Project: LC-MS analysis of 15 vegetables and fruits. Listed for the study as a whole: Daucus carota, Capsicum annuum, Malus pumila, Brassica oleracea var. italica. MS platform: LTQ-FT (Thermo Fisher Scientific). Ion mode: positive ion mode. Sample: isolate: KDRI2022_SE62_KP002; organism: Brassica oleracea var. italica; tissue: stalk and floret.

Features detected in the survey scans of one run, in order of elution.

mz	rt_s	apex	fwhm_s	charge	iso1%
335.258	4924	1.9e4	26	-	-
598.316	4924	1.9e4	31	-	-
539.312	4924	1.9e4	26	-	-
184.073	4924	1.9e4	26	-	-
967.419	4924	1.8e4	35	-	-
536.805	4924	1.7e4	26	-	-
311.221	4924	1.5e4	36	-	-
670.700	4924	1.3e4	54	-	-
520.086	4924	1.3e4	17	-	-
676.599	4924	1.3e4	54	-	-
542.322	4929	3.7e4	35	1	37
520.258	4929	3.0e4	45	-	-
613.826	4929	2.9e4	21	-	-
671.960	4929	2.7e4	54	-	-
832.627	4929	2.4e4	21	-	-
520.465	4929	2.2e4	31	-	-
520.215	4929	2.0e4	26	-	-
806.964	4929	1.7e4	26	-	-
300.161	4929	1.6e4	26	-	-
562.953	4929	1.3e4	36	-	-
520.594	4929	1.1e4	31	-	-
846.075	4929	1.0e4	66	-	-
520.544	4929	8.7e3	26	-	-
520.112	4929	8.2e3	31	-	-
558.295	4933	4.8e4	35	1	34
968.612	4933	4.2e4	22	-	-
973.626	4937	1.0e5	27	1	55
313.273	4937	4.1e4	31	-	-
423.274	4937	1.6e4	23	-	-
299.257	4942	7.3e3	45	-	-
277.180	4947	5.7e4	23	-	-
295.190	4947	5.5e4	23	-	-
327.216	4947	3.6e4	27	-	-
349.199	4947	1.8e4	18	-	-
358.260	4947	1.2e4	14	-	-
967.408	4965	1.2e4	47	-	-
435.251	4965	1.1e4	328	-	-
849.398	4971	1.5e4	39	-	-
323.240	4971	1.2e4	156	-	-
438.242	4971	1.0e4	48	-	-
831.393	4975	2.1e4	34	1	58
342.253	4975	1.8e4	379	-	-
849.409	4975	1.4e4	30	-	-
624.437	4975	1.0e4	28	-	-
295.227	4979	1.6e4	29	-	-
658.326	4979	1.0e4	31	-	-
397.218	4979	9.6e3	61	-	-
390.304	4979	9.2e3	52	-	-
611.605	4979	8.8e3	33	-	-
492.308	4982	3.3e4	28	-	-
666.604	4982	9.6e3	56	-	-
357.245	4982	7.2e3	61	-	-
341.250	4986	7.7e4	503	-	-
698.432	4986	1.9e4	20	-	-
381.244	4986	1.4e4	61	-	-
643.584	4986	7.3e3	52	-	-
351.252	4990	2.8e4	21	-	-
657.329	4990	2.2e4	80	1	38
703.382	4990	9.6e3	20	-	-
405.203	4994	1.1e5	38	1	19
307.227	4994	2.4e4	34	-	-
690.553	4994	1.3e4	28	-	-
422.229	4994	1.2e4	18	-	-
614.441	4999	2.8e4	31	1	41
293.211	4999	1.7e4	34	-	-
512.272	4999	9.8e3	71	-	-
504.308	5003	1.3e5	24	1	27
475.296	5003	1.3e4	57	-	-
407.289	5013	3.2e4	23	-	-
924.539	5013	2.6e4	28	-	-
546.800	5017	2.0e4	25	-	-
520.085	5017	1.4e4	39	-	-
558.296	5022	8.1e4	34	1	22
547.298	5022	7.5e4	26	2	69
806.963	5022	6.8e4	17	2	69
553.423	5022	5.5e4	17	-	-
1066.633	5022	5.4e4	17	2	100
520.230	5022	4.2e4	27	1	43
520.570	5022	1.5e4	38	-	-
542.322	5027	8.1e4	26	1	26
254.175	5027	4.8e4	30	-	-
539.816	5027	2.7e4	21	-	-
520.543	5027	2.1e4	44	-	-
520.138	5027	2.0e4	34	-	-
520.112	5027	1.8e4	25	-	-
520.594	5027	1.5e4	36	-	-
329.288	5027	9.6e3	96	-	-
235.036	5031	1.1e5	28	-	-
213.148	5031	9.5e4	24	-	-
673.219	5031	7.9e4	62	-	-
677.020	5031	7.0e4	52	-	-
750.203	5031	6.4e4	65	-	-
675.748	5031	6.0e4	61	-	-
612.644	5031	5.4e4	56	-	-
843.094	5031	5.0e4	56	-	-
162.037	5031	4.9e4	19	-	-
747.086	5031	4.7e4	56	-	-
521.279	5031	3.2e4	42	-	-
287.633	5031	2.6e4	30	-	-
562.953	5031	2.6e4	25	-	-
